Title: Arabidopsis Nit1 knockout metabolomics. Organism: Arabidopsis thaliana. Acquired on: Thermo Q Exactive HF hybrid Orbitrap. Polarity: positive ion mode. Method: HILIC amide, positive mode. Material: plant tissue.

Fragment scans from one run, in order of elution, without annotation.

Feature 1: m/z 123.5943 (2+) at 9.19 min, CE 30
58.065	11
59.073	10
60.081	7
67.054	21
78.063	100
78.564	8
85.065	5
92.078	22
95.049	9
97.052	8
117.102	59
123.594	13
143.118	9
155.118	18
183.149	60
184.153	5
229.155	83
230.157	9

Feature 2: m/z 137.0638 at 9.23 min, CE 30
75.030	97
76.036	31
91.058	100
119.053	8

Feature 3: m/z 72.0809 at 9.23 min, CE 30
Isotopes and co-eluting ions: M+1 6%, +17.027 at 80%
55.055	2
72.081	100

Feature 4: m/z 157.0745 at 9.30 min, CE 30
96.064	6
110.071	23
111.075	100

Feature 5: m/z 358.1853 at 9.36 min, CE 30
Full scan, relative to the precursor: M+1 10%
175.119	7
184.073	100

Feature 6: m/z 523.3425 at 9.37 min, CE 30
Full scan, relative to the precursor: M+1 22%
175.119	100

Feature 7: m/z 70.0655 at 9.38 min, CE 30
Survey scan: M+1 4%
68.050	2
70.065	100

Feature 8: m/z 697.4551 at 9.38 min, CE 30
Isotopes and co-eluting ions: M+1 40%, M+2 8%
175.119	100
349.231	18

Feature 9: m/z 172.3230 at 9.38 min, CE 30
82.723	96
137.274	100
150.914	98

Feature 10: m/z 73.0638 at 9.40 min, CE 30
55.054	100
56.058	68

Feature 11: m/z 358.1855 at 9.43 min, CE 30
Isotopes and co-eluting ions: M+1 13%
86.097	3
175.119	7
184.074	100

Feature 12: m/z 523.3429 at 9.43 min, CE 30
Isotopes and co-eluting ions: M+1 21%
175.119	100

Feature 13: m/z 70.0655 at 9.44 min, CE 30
68.050	2
70.065	100

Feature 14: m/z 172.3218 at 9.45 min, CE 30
52.964	94
126.055	100

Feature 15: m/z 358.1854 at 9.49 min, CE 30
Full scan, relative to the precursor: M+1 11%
175.119	7
184.074	100

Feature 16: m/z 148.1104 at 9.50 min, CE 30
84.081	29
85.084	100
131.090	46

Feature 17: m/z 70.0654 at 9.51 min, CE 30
68.050	2
70.065	100

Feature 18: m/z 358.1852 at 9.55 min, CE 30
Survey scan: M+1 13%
175.119	7
184.073	100
358.185	3

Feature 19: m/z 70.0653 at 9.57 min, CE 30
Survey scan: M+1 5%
68.050	2
70.065	100

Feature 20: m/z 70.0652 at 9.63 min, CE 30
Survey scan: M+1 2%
68.050	2
70.065	100

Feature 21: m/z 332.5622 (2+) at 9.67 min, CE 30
97.029	14
123.055	100
124.059	4
136.062	73
232.083	6
348.071	7
428.037	16

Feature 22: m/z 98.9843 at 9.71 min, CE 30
98.984	100
99.044	1
99.056	1

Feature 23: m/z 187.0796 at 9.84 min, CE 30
61.029	4
97.048	3
98.984	100
99.063	4
127.059	8
138.055	4
139.059	22
140.995	72
144.066	5
145.069	15
169.069	5
187.080	10

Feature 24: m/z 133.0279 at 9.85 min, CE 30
70.065	100
74.024	80
87.056	51
116.071	56

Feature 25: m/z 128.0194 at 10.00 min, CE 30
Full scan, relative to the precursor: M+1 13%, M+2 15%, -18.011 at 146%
52.954	69
82.065	100
110.060	73
118.036	63

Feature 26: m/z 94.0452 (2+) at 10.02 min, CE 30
62.024	5
71.029	100
71.530	12
80.035	31

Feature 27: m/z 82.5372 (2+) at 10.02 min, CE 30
62.024	3
71.029	100
71.530	14
80.035	26
100.025	7

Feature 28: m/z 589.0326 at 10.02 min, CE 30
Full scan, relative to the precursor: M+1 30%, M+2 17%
97.028	4
236.941	9
254.952	5
312.947	11
314.952	21
330.958	55
332.962	12
365.023	6
380.984	4
426.979	7
444.990	100
589.033	4

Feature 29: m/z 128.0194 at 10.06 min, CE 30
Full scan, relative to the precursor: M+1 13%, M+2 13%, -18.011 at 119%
78.979	52
82.065	100
118.035	52

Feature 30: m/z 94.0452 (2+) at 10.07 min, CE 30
62.024	4
71.029	100
71.530	8
80.034	28
112.462	4
130.272	4
152.797	4
